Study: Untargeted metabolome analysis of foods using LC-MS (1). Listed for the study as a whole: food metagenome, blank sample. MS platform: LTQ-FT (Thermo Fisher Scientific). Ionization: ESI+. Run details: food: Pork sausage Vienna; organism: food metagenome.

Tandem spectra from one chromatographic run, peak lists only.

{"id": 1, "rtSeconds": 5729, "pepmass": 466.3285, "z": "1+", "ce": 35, "mz_values": [293.229, 311.365, 422.718, 423.363, 447.535, 448.346], "intensity_values": [2, 8, 4, 30, 37, 100]}

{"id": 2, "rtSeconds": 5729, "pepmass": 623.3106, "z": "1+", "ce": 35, "mz_values": [191.895, 226.974, 228.144, 303.360, 312.209, 313.219, 390.280, 425.312, 453.190, 454.379, 494.726, 510.411, 511.354, 520.251, 521.321, 538.256, 539.349, 605.635], "intensity_values": [5, 10, 3, 6, 30, 8, 4, 4, 10, 9, 5, 25, 16, 8, 3, 100, 57, 3]}

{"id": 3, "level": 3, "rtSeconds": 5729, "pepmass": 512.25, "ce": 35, "mz_values": [192.089, 251.162, 255.171, 310.416, 336.240, 338.240, 345.151, 351.150, 353.301, 362.274, 364.240, 381.256, 390.231, 399.270, 401.395, 427.198, 484.330, 494.385], "intensity_values": [6, 8, 8, 10, 7, 55, 13, 7, 7, 6, 8, 6, 7, 31, 8, 100, 52, 13]}

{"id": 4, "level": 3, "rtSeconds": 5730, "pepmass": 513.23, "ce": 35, "mz_values": [165.808, 187.143, 192.098, 279.096, 314.072, 338.337, 339.224, 345.226, 346.375, 363.472, 365.154, 385.096, 391.290, 400.271, 409.069, 427.341, 428.206, 485.356], "intensity_values": [6, 5, 11, 9, 5, 12, 27, 6, 5, 5, 8, 5, 9, 56, 5, 21, 100, 82]}

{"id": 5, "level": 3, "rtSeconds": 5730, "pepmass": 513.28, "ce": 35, "mz_values": [256.144, 279.513, 337.266, 338.486, 339.211, 344.346, 346.395, 372.298, 391.167, 398.457, 400.039, 427.098, 428.183, 428.979, 430.463, 470.351, 485.309, 495.304], "intensity_values": [5, 6, 8, 27, 41, 5, 8, 6, 11, 6, 34, 24, 100, 11, 5, 6, 57, 16]}

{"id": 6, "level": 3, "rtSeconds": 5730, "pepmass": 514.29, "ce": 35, "mz_values": [249.383, 279.127, 281.079, 309.247, 337.877, 346.283, 366.274, 373.346, 392.402, 399.051, 400.369, 401.396, 410.051, 428.140, 429.353, 472.383, 486.236, 496.313], "intensity_values": [10, 15, 22, 12, 14, 14, 15, 29, 25, 12, 16, 43, 17, 60, 100, 12, 86, 25]}

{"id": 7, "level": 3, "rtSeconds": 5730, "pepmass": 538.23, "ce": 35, "mz_values": [227.001, 246.852, 260.067, 265.046, 292.276, 312.312, 359.012, 364.472, 390.174, 407.088, 409.256, 411.362, 416.277, 425.271, 453.323, 508.594, 510.280, 520.320], "intensity_values": [11, 4, 5, 5, 5, 5, 7, 5, 9, 5, 9, 7, 20, 53, 100, 8, 34, 10]}

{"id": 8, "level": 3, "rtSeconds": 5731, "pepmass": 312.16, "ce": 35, "mz_values": [161.004, 227.130], "intensity_values": [2, 100]}

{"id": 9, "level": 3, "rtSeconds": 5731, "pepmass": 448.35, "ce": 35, "mz_values": [153.048, 155.050, 181.032, 195.033, 197.178, 251.258, 292.505, 293.570, 294.424, 304.864, 306.945, 312.260, 334.655, 335.335, 350.417, 404.765, 434.445], "intensity_values": [3, 16, 6, 5, 2, 27, 26, 100, 46, 2, 3, 18, 12, 25, 4, 8, 6]}

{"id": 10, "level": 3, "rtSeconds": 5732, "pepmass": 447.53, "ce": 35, "mz_values": [211.300, 292.501, 293.511, 294.478, 430.470], "intensity_values": [6, 35, 100, 28, 2]}

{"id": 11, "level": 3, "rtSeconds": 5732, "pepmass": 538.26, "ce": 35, "mz_values": [223.137, 346.601, 364.102, 378.354, 390.128, 400.226, 409.351, 411.261, 416.258, 425.311, 435.451, 453.301, 454.435, 494.298, 496.253, 497.497, 510.277, 520.388], "intensity_values": [5, 5, 4, 4, 5, 4, 5, 6, 21, 36, 9, 100, 4, 7, 6, 5, 47, 23]}

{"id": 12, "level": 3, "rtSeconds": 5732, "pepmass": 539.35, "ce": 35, "mz_values": [274.213, 304.191, 353.217, 391.096, 400.274, 408.319, 418.726, 425.184, 426.174, 435.866, 438.225, 453.589, 454.318, 482.255, 495.314, 497.661, 511.361, 521.313], "intensity_values": [8, 8, 11, 8, 13, 27, 11, 13, 69, 12, 8, 25, 100, 7, 8, 8, 38, 20]}
